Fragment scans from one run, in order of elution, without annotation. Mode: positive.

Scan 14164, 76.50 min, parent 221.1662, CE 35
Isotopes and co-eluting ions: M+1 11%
123.0215 100
123.9864 37
104.9807 25
105.9994 10
152.0381 2

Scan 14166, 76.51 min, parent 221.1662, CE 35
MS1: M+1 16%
122.9955 100
104.9708 26

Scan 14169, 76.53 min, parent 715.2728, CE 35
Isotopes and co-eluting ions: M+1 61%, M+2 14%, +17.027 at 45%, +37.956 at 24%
698.3024 100
697.4820 97
706.8079 93
463.2683 67
437.3406 55
670.4478 50
585.2144 46
485.3238 44
669.4753 41
654.2136 40
637.3198 37
576.7270 34
513.7163 33
599.3431 31
433.2458 30
700.7855 30
453.4648 28
477.6743 28

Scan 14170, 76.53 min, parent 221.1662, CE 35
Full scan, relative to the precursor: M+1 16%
123.0048 100
124.0123 52
104.9982 27
106.0821 13
152.0455 2

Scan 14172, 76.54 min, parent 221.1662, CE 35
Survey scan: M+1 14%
122.9978 100
105.0157 23

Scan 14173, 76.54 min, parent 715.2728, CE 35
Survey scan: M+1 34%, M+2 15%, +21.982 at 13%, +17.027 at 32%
696.6636 100
697.3680 88
684.2460 34
671.5889 32
678.5331 32
552.9722 28
449.3832 27
654.5438 25
389.1206 24
669.3755 23
556.0731 21
581.6359 19
668.5935 19
615.3163 18
326.2937 18
690.2562 17
361.4092 17
701.4271 17

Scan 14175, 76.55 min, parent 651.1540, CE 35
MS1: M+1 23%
271.0617 100
519.2393 67
475.2429 5
433.1246 5
632.6516 4
565.1477 4
403.2476 4
633.4616 2
501.1729 2
604.3018 1
587.7917 1

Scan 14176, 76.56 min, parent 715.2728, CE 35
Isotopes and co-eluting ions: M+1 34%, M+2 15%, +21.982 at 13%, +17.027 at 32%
697.5882 100
699.5283 85
698.4355 72
463.0464 71
597.3043 55
634.2635 51
679.0747 49
663.0352 44
669.4933 43
591.0984 43
667.7003 40
401.2475 40
325.3398 34
429.7217 32
419.3246 31
391.4570 28
651.7435 27
647.5273 26

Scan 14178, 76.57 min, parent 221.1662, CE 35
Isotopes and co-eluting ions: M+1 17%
122.9729 100
104.9726 27

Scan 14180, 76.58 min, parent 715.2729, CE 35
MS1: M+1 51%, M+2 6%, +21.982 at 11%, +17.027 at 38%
697.5313 100
696.5026 65
571.6826 52
393.4358 31
545.5256 31
669.5095 26
407.2052 25
531.5085 25
650.6663 20
324.1887 20
247.2207 20
602.2379 20
673.3246 19
520.0706 19
676.8651 19
654.3448 18
461.5470 18
635.6298 18

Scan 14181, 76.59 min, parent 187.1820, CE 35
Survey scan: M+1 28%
117.0544 100
88.9693 12
70.9266 6
145.0874 5
75.0318 3
98.9933 2
169.0262 1

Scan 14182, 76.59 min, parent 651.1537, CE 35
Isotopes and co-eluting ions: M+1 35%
271.0950 100
519.2200 68
565.1813 5
633.5028 5
475.2924 4
632.3871 3
433.1761 2
403.1058 2
501.1873 2
607.0965 2
614.5211 1

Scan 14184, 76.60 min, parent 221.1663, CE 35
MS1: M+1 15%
123.0589 100
104.9753 26

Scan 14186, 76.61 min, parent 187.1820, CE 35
116.9892 100
88.9672 10
145.0582 7
70.9746 5
75.0044 3
99.0082 2
159.0373 1

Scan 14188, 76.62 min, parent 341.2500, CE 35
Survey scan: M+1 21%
323.2323 100
247.2834 5
135.0898 4
305.2658 3
121.0697 3
147.0145 3
109.0095 3
175.0449 2
149.1750 2
217.1378 2
245.3048 2
203.1045 2
295.1733 2
231.1787 1
187.1198 1
157.0107 1
324.0046 1
161.0006 1

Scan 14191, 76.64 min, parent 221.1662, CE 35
122.9861 100
104.9912 25

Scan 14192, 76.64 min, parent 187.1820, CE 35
116.9964 100
89.0762 11
145.1385 7
71.0339 5
98.9817 3
75.0173 3

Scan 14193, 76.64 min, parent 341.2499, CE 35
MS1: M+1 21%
323.2218 100
247.3076 5
135.1250 5
305.2003 3
121.1059 3
217.1988 2
161.0677 2
108.9973 2
174.9751 2
147.0224 2
149.0882 2
245.2318 2
299.2300 2
231.1654 1
213.1324 1
107.0355 1
157.0690 1
313.3523 1

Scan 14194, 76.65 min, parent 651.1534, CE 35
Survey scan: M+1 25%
271.0381 100
519.1458 69
565.1890 4
475.2286 4
433.2161 4
403.2733 4
632.4814 3
633.5546 3
313.2413 1
501.1792 1
607.5319 1

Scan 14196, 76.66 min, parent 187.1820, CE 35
117.0069 100
89.0324 11
71.0208 6
145.1007 5
75.0350 3
99.0233 1

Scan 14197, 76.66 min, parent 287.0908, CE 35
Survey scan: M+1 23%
203.0244 100
202.0301 3
201.0863 3
268.2719 1
214.9824 1
269.1443 1

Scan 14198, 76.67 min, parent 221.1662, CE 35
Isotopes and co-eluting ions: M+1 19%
122.9939 100
105.0101 27

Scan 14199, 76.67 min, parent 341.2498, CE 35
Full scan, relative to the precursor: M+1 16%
323.2486 100
135.0992 4
121.0813 4
305.2972 3
149.0984 3
299.2768 2
231.1002 2
146.9749 2
109.0765 2
175.1324 2
295.3543 2
217.1614 1
245.2133 1
106.9227 1
161.0992 1
203.2081 1
187.1018 1
151.0885 1

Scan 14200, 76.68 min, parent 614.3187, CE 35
595.4930 100
353.2038 93
567.8821 41
596.4941 23
539.3221 20
534.3041 18
605.9709 16
557.4327 14
335.1685 14
597.3989 13
478.3831 13
467.5017 12
336.1954 11
585.4708 11
508.4611 10
435.0114 10
578.5274 10
251.1546 9

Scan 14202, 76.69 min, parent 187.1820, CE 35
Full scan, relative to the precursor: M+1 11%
117.0158 100
89.0648 12
145.0396 6
70.9762 4
75.0268 3
98.9923 2

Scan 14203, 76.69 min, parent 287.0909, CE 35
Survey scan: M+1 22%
203.0030 100
202.1848 6
201.0086 3
215.0418 2
268.2492 1

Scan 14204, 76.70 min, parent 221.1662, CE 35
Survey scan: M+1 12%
122.9778 100
105.0052 26
203.0048 1

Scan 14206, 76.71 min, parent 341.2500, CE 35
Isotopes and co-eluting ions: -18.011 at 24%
323.2633 100
134.9947 3
161.0921 3
120.9929 2
231.1374 2
305.3265 2
123.1124 2
149.0511 2
146.9575 2
245.2493 1
175.0902 1
109.0948 1
189.0817 1
163.1269 1
137.0161 1
172.9870 1
107.0279 1
295.2188 1

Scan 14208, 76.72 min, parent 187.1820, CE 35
116.9944 100
89.0980 13
145.0619 6
70.9858 4
74.9625 3
99.0226 3

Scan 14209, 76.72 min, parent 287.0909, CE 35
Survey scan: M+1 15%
202.9371 100
200.9708 3
215.0967 1
269.2631 1

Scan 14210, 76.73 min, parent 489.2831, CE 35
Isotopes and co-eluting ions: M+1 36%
325.2351 100
471.4641 81
147.0109 31
215.1782 29
289.2415 24
233.2373 23
221.1017 22
251.1649 19
307.1504 12
470.8017 9
443.1243 6
235.2612 4
452.9947 4
269.1863 3
165.0814 3
151.1628 3
173.1076 3
271.2799 2

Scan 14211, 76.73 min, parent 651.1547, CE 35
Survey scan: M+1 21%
271.1607 100
519.2191 63
632.7048 7
433.2498 6
565.1796 6
475.1281 3
403.1837 3
633.6265 2
506.9726 1
501.3742 1
607.3425 1
313.3592 1

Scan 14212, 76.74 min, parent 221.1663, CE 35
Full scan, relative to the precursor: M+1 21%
122.9927 100
104.9804 24
203.0672 1
193.0455 1

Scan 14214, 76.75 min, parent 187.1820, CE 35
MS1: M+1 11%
117.0820 100
89.0647 11
144.9955 6
70.9770 4
74.9721 3
99.0001 2

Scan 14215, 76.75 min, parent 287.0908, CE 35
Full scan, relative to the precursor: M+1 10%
203.0148 100
200.9835 3
215.0520 1
268.3361 1

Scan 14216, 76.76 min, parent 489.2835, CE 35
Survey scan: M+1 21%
325.3298 100
471.2833 78
251.1442 28
146.9894 25
215.2350 22
233.2135 19
221.1139 16
289.2478 16
307.2550 11
453.4021 6
269.1630 4
151.0586 3
443.3732 3
235.2478 2
432.1362 2
165.0677 2
173.1733 2
187.1727 2

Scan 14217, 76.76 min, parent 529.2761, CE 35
365.2920 100
511.3533 3
455.4135 2
366.3746 2

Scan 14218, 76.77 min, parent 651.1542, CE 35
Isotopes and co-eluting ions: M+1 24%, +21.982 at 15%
271.1322 100
519.2782 54
565.2502 4
632.5235 4
433.1766 4
633.4249 3
403.2323 3
501.1745 2
475.1453 1
621.2556 1

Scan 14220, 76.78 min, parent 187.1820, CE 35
116.9947 100
89.0881 11
145.0987 6
71.0110 6
74.9887 3
99.0063 2

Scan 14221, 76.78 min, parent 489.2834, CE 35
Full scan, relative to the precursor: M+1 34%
325.2770 100
471.3061 92
147.0367 28
221.0410 25
289.2112 22
251.2149 21
215.1178 19
233.2088 19
307.3646 12
453.2342 8
269.2032 4
443.2874 4
165.0046 3
187.2272 2
159.1212 2
145.0820 2
431.9617 2
151.0626 2

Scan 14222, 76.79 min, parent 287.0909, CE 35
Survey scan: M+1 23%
203.0081 100
202.1662 6
201.0190 3
215.0513 2
269.1165 1
268.2438 1

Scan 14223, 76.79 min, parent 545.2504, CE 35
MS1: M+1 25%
527.3375 100
526.4177 71
501.4693 42
508.7405 39
401.7961 36
471.0089 33
481.3633 28
504.0896 26
536.0492 25
462.5002 24
374.9487 22
270.1292 20
509.5042 20
463.5678 20
449.2914 19
441.7855 14
170.9554 14
189.2142 14

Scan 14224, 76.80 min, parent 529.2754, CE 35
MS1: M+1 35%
365.3074 100
366.3027 2
455.3239 2
511.4534 1

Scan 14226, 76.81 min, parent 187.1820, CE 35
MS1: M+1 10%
117.0312 100
89.0865 12
145.1557 6
71.0639 5
99.0223 3
75.0281 3

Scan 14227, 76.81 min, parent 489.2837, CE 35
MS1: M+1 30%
325.3388 100
471.3302 87
147.0232 24
289.3336 20
221.0628 19
251.1328 18
215.2093 17
233.2335 16
307.2948 15
453.3129 4
269.2894 4
187.1499 3
432.3515 3
159.1836 3
235.2076 2
443.5191 2
149.1143 2
271.2830 2

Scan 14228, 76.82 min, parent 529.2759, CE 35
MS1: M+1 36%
365.2594 100
455.3915 2
511.3873 2

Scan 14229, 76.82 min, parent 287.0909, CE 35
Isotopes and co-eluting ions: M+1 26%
203.0230 100
202.0255 4
201.0031 3
214.9878 1
269.2761 1
268.2731 1

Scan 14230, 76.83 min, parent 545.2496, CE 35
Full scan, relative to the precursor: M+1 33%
527.3661 100
526.6516 81
381.4335 34
499.4730 31
471.1847 24
437.2855 21
309.2460 21
361.7356 20
509.4362 19
307.2004 17
359.2278 17
387.2463 15
401.0699 14
247.2841 13
293.3280 11
504.1912 11
363.3754 11
347.1646 11

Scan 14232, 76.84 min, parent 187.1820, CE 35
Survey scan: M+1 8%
117.0461 100
89.0261 11
145.0581 5
71.0553 5
75.0018 3
98.9771 2
159.1485 1

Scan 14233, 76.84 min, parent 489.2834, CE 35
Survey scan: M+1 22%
325.3399 100
471.4675 90
146.9812 24
251.2390 23
221.1127 21
215.2043 21
289.2420 19
233.2040 17
307.3159 12
470.8181 5
453.3611 4
269.1694 4
235.1713 3
165.1472 3
271.2259 3
187.1590 2
145.0521 2
432.2002 2

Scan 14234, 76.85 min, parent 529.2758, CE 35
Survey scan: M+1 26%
365.2946 100
455.3878 2
366.4362 1
511.2794 1

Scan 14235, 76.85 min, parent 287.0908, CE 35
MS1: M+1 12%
203.0080 100
201.0256 3
215.0024 2
269.2897 1

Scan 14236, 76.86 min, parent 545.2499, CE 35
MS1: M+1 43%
527.3364 100
526.5184 73
471.1294 37
365.1596 29
536.1076 24
508.7655 13
499.4868 12
517.3065 12
491.3661 11
397.7076 11
503.7075 10
507.7901 10
381.3676 10
513.8217 10
509.4478 9
415.3130 9
379.2678 9
537.4611 9

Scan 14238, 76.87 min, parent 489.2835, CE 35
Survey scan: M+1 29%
325.3615 100
471.3568 89
146.9820 26
215.2413 25
251.2242 23
221.0776 23
233.2586 17
289.2663 16
307.2277 12
453.3476 5
269.2604 5
187.1522 4
235.2200 3
165.0607 3
159.1881 2
443.2863 2
145.1361 2
151.1148 2

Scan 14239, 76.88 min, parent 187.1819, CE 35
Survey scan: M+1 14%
116.9940 100
88.9961 11
145.1235 6
71.0415 5
74.9676 2
98.9551 2

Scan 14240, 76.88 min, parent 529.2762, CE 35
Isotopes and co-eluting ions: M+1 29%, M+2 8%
365.2861 100
366.3141 2
455.4852 2
511.2755 1

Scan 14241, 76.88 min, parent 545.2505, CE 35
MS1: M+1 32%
527.3561 100
526.6870 82
471.0657 45
273.2579 23
392.2109 21
307.2755 20
419.4843 19
499.2169 16
299.3271 16
485.4697 15
219.1354 14
411.3663 14
418.5055 13
481.5590 11
365.1936 11
281.2157 10
317.3663 10
509.1744 10

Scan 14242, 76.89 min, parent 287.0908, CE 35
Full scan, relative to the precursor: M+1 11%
203.0077 100
202.1506 7
201.0007 3
215.0990 2
269.1969 1

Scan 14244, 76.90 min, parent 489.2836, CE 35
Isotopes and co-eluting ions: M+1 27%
325.3502 100
471.3720 83
146.9716 27
215.2131 24
221.0686 22
251.1323 19
289.3299 15
233.2187 14
307.3226 13
453.3008 7
269.2056 5
165.0445 3
171.1112 3
235.2344 3
173.2207 3
145.1459 2
443.4383 2
159.1452 2

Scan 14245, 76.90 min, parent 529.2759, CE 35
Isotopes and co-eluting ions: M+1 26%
365.3029 100
455.3705 2
366.3436 2

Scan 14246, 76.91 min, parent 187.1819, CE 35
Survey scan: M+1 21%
116.9753 100
89.0631 12
71.0510 6
145.1284 5
74.9858 3
99.0337 2
159.1486 1

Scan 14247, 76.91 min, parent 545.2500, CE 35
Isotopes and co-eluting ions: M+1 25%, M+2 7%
527.2522 100
526.4671 79
471.2928 36
409.2682 18
502.4287 18
463.0303 15
457.4788 13
443.6846 13
508.8005 13
297.2750 13
515.2825 13
215.2173 12
437.1603 12
209.1156 12
499.5451 12
501.1821 11
405.4384 11
535.8954 10

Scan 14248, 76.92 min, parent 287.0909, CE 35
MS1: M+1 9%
203.0116 100
202.1394 5
201.0228 3
215.0774 2
268.2990 1

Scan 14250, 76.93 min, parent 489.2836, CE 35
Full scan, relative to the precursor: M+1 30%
325.3100 100
471.3461 80
147.0847 29
221.1361 25
215.1465 24
251.2084 23
289.2529 18
233.1918 16
307.2425 10
453.4040 6
269.0222 4
187.0998 2
165.1518 2
159.1179 2
271.2508 1
149.0475 1
443.3043 1
432.1711 1

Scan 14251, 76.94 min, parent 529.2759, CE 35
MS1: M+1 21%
365.2412 100
455.3422 3
366.3525 2
511.3057 1

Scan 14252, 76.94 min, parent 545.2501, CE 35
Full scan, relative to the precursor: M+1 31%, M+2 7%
527.3907 100
471.3597 39
526.5606 30
455.3436 19
437.4440 17
501.1960 16
381.1631 15
276.0599 13
528.3140 13
291.2793 13
273.3392 13
275.0599 13
442.2850 11
481.2576 11
411.4050 10
339.0125 10
487.0905 10
301.1800 10

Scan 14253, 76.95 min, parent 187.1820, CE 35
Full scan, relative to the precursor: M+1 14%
116.9860 100
89.0935 13
145.1469 7
71.0273 4
75.0028 3
98.9165 3
159.0758 2

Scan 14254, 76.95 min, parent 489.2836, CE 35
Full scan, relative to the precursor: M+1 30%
471.3686 100
325.2650 100
472.3538 42
147.0053 30
326.3290 26
215.1685 24
221.0922 24
251.1799 23
289.2209 18
233.1007 17
307.3240 10
216.2305 6
252.1564 5
453.4172 5
222.0746 5
269.1416 5
235.2331 4
234.2078 3

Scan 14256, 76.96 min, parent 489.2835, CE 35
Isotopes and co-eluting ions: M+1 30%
325.2451 100
471.3280 89
251.2468 26
215.2367 25
146.9925 23
221.0599 19
233.2257 18
289.2170 15
307.3396 12
453.3602 5
269.1457 4
173.0615 2
165.0072 2
235.2704 2
187.1731 2
443.3558 2
151.0565 2
271.3251 2

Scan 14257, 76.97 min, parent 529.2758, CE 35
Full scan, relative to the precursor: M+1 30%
365.2726 100
455.3683 2
366.3904 1
511.3950 1

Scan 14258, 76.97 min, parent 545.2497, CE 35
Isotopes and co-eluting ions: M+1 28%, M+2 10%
527.4456 100
526.3990 43
365.3883 33
471.1930 26
327.0353 24
307.2527 18
501.8632 17
437.2115 16
521.8128 16
508.6538 16
509.3619 15
271.1245 14
265.3311 14
219.1384 14
453.5526 14
367.2766 13
322.9578 13
481.1503 11

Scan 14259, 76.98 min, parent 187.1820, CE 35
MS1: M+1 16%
117.0328 100
89.0679 13
145.0270 5
71.0705 5
75.0336 4
159.1225 2
98.9526 1

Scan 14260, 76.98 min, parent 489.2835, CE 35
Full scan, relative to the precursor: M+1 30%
471.3345 100
325.2256 98
472.3397 61
326.3429 41
146.9802 28
233.2019 24
221.0261 23
251.1899 23
215.1585 23
289.1813 17
307.2502 10
252.2267 9
216.1265 8
269.2727 8
290.3531 7
148.0623 6
222.0997 6
234.2579 6

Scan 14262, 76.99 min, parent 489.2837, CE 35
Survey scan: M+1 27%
325.2711 100
471.4284 79
146.9980 27
215.1818 23
251.1578 22
221.1651 19
289.2515 16
233.2535 15
307.2827 10
269.1090 4
453.2854 4
187.1829 3
271.2896 2
165.0460 2
151.0824 2
173.1173 2
159.1215 2
235.2942 2

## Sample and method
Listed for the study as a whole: Petroselinum crispum, blank sample
MS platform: LTQ-FT (Thermo Fisher Scientific)
Run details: treatment: cultivation shelf grown, 15N labeled; cultivar: Paramount; organism: Petroselinum crispum
Project: LC-MS analysis of parsley
